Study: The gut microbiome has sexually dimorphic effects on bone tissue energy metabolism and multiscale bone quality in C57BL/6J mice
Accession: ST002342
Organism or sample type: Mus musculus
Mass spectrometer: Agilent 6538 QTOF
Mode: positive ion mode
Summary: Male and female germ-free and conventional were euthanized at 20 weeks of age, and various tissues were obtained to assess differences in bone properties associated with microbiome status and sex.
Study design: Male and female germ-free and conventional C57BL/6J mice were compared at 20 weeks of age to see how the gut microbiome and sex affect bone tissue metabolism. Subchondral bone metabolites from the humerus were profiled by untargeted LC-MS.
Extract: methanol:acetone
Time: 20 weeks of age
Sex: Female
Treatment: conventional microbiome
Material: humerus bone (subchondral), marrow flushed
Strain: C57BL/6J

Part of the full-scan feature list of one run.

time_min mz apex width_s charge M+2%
9.83 125.964 1.3e3 12 - -
9.83 1221.970 1.1e3 20 - -
9.88 120.964 4.6e3 20 - -
9.88 128.960 2.7e3 25 - -
9.88 305.154 1.9e3 20 - -
9.90 139.100 2.1e3 12 - -
9.90 144.990 1.7e3 12 - -
9.90 116.970 1.6e3 23 - -
9.90 246.857 1.3e3 23 - -
9.92 166.128 2.1e3 31 - -
9.92 193.991 1.5e3 10 - -
9.92 220.927 1.4e3 14 - -
9.95 217.097 4.2e3 10 - -
9.97 282.897 1.3e3 8 - -
9.97 262.918 1.2e3 19 - -
9.97 734.557 1.2e3 29 - -
9.99 214.136 2.9e3 123 - -
9.99 335.860 1.7e3 10 - -
10.01 285.276 1.8e3 34 - -
10.01 104.954 1.7e3 23 - -
10.04 193.972 2.0e3 14 - -
10.04 175.118 1.5e3 14 - -
10.06 221.874 2.0e3 26 - -
10.06 144.927 2.0e3 25 - -
10.06 111.965 1.1e3 12 - -
10.08 139.121 1.5e3 20 - -
10.08 192.908 1.3e3 8 - -
10.11 102.940 2.1e3 18 - -
10.11 124.175 1.1e3 11 - -
10.13 272.873 1.1e3 14 - -
10.15 161.977 2.4e3 33 - -
10.15 213.886 1.7e3 19 - -
10.15 124.202 1.0e3 16 - -
10.17 100.988 1.3e3 14 - -
10.20 194.879 1.5e3 16 - -
10.20 1221.973 1.4e3 22 - -
10.20 112.976 1.2e3 15 - -
10.22 100.928 2.5e3 59 - -
10.22 120.078 2.2e3 33 - -
10.22 305.148 1.9e3 14 - -
10.24 178.884 2.5e3 37 - -
10.24 166.133 1.8e3 8 - -
10.24 226.948 1.5e3 15 - -
10.26 115.960 3.0e3 14 - -
10.26 139.104 2.3e3 22 - -
10.26 116.928 2.2e3 79 - -
10.26 130.155 1.6e3 27 - -
10.29 220.932 1.7e3 16 - -
10.29 116.947 1.4e3 10 - -
10.29 1559.910 1.3e3 63 - -
10.31 245.095 1.5e3 18 - -
10.31 213.881 1.3e3 15 - -
10.33 144.923 2.1e3 41 - -
10.33 197.891 1.9e3 12 - -
10.33 158.946 1.4e3 8 - -
10.36 124.225 8.2e2 12 - -
10.38 204.884 3.1e3 63 - -
10.38 282.897 1.5e3 12 - -
10.38 292.869 1.3e3 16 - -
10.40 111.940 3.5e3 25 - -
10.40 193.991 1.9e3 26 - -
10.40 240.839 1.6e3 20 - -
10.42 142.974 5.8e3 222 - -
10.42 231.905 5.4e3 253 - -
10.42 179.904 1.5e3 35 - -
10.45 139.117 1.8e3 25 - -
10.45 128.948 1.5e3 14 - -
10.47 115.956 3.8e3 68 - -
10.47 226.152 2.0e3 35 - -
10.47 118.964 1.5e3 34 - -
10.49 156.887 8.8e3 301 - -
10.49 166.128 2.1e3 14 - -
10.49 193.972 1.6e3 41 - -
10.49 324.886 1.4e3 41 - -
10.49 144.990 1.4e3 14 - -
10.49 104.954 1.4e3 7 - -
10.49 124.160 1.3e3 25 - -
10.49 245.095 1.0e3 8 - -
10.51 141.953 3.4e3 34 - -
10.56 126.961 3.8e3 20 - -
10.56 217.097 3.6e3 25 - -
10.56 241.877 1.9e3 72 - -
10.56 133.964 1.5e3 15 - -
10.58 256.902 2.7e3 169 - -
10.58 305.154 1.8e3 72 - -
10.58 323.221 1.7e3 25 - -
10.58 288.918 1.6e3 68 - -
10.61 160.982 4.8e3 154 - -
10.61 166.133 2.1e3 10 - -
10.63 194.903 9.4e2 8 - -
10.65 140.915 3.5e3 116 - -
10.67 184.883 4.5e3 252 - -
10.67 161.977 2.5e3 119 - -
10.67 139.104 2.0e3 49 - -
10.67 240.839 1.6e3 18 - -
10.67 157.886 1.3e3 15 - -
10.67 166.128 1.3e3 12 - -
10.70 221.874 1.5e3 23 - -
10.72 285.276 1.8e3 26 - -
10.72 213.881 1.5e3 15 - -
10.72 335.860 1.5e3 14 - -
10.72 135.923 1.2e3 10 - -
10.74 105.940 2.2e3 42 - -
10.74 126.997 2.0e3 61 - -
10.74 214.838 1.7e3 15 - -
10.74 437.190 1.3e3 31 - -
10.74 141.933 1.0e3 14 - -
10.76 157.891 1.5e3 26 - -
10.76 200.852 1.4e3 34 - -
10.79 141.957 2.8e3 14 - -
10.79 226.152 1.4e3 14 - -
10.81 172.856 1.3e3 19 - -
10.81 246.857 9.9e2 7 - -
10.83 295.188 2.2e3 64 - -
10.83 177.955 1.4e3 29 - -
10.85 205.905 4.3e3 272 - -
10.88 121.086 2.1e3 50 - -
10.88 124.986 1.2e3 12 - -
10.90 148.906 1.3e3 12 - -
10.90 220.860 1.1e3 8 - -
10.92 297.164 1.1e3 40 - -
10.92 230.092 1.1e3 15 - -
10.95 213.886 1.7e3 33 - -
10.95 124.175 1.2e3 30 - -
10.97 144.927 1.6e3 8 - -
10.97 237.869 1.3e3 11 - -
10.99 226.158 1.3e3 11 - -
10.99 245.133 1.1e3 15 - -
11.01 124.202 8.6e2 8 - -
11.04 110.056 1.3e3 16 - -
11.04 142.945 1.3e3 12 - -
11.06 134.887 3.4e3 16 - -
11.06 148.105 2.2e3 16 - -
11.06 124.163 1.0e3 10 - -
11.06 193.904 9.6e2 25 - -
11.08 111.943 2.8e3 33 - -
11.08 110.974 1.9e3 20 - -
11.08 113.939 1.9e3 14 - -
11.08 102.088 1.1e3 10 - -
11.08 111.965 9.6e2 7 - -
11.10 164.925 2.2e3 106 - -
11.10 172.861 1.4e3 14 - -
11.10 175.118 1.3e3 19 - -
11.13 120.968 3.0e3 11 - -
11.13 285.276 2.1e3 8 - -
11.13 100.928 1.8e3 48 - -
11.13 282.902 1.5e3 31 - -
11.13 128.960 1.4e3 15 - -
11.13 158.959 1.3e3 20 - -
11.13 201.883 1.2e3 15 - -
11.15 185.095 3.1e3 12 - -
11.15 229.085 2.1e3 8 - -
11.17 170.069 1.9e3 11 - -
11.20 226.152 1.6e3 29 - -
11.20 130.084 1.2e3 23 - -
11.22 111.940 3.1e3 48 - -
11.22 139.100 1.6e3 20 - -
11.22 220.932 1.3e3 16 - -
11.22 324.886 1.3e3 10 - -
11.24 118.964 1.5e3 23 - -
11.24 193.972 1.2e3 20 - -
11.26 140.919 1.9e3 15 - -
11.26 178.884 1.8e3 50 - -
11.26 102.007 1.1e3 37 - -
11.29 148.110 2.0e3 90 - -
11.29 148.906 1.3e3 22 - -
11.33 113.935 1.9e3 67 - -
11.33 197.915 1.3e3 29 - -
11.33 124.160 1.2e3 68 - -
11.38 282.897 1.8e3 15 - -
11.38 124.225 7.4e2 12 - -
11.40 130.155 2.1e3 52 - -
11.40 126.089 1.6e3 45 - -
11.40 262.918 1.4e3 25 - -
11.42 158.972 1.6e3 27 - -
11.42 193.923 1.5e3 11 - -
11.45 256.902 2.0e3 91 - -
11.45 288.918 1.6e3 14 - -
11.45 132.063 1.2e3 15 - -
11.45 122.141 8.2e2 10 - -
11.47 217.103 4.1e3 188 - -
11.47 318.871 1.4e3 74 - -
11.47 245.095 1.2e3 19 - -
11.47 112.987 1.2e3 27 - -
11.49 126.961 3.1e3 26 - -
11.49 162.123 1.6e3 12 - -
11.49 193.991 1.4e3 34 - -
11.51 120.968 3.2e3 10 - -
11.51 123.054 2.4e3 128 - -
11.51 234.902 9.9e2 14 - -
11.54 285.271 2.1e3 12 - -
11.54 132.075 2.0e3 49 - -
11.56 197.910 1.5e3 19 - -
11.58 215.119 1.9e3 104 - -
11.58 213.886 1.5e3 46 - -
11.58 144.923 1.3e3 33 - -
11.58 121.086 1.3e3 5 - -
11.60 243.936 1.2e3 11 - -
11.65 102.088 1.4e3 25 - -
11.65 124.986 1.0e3 12 - -
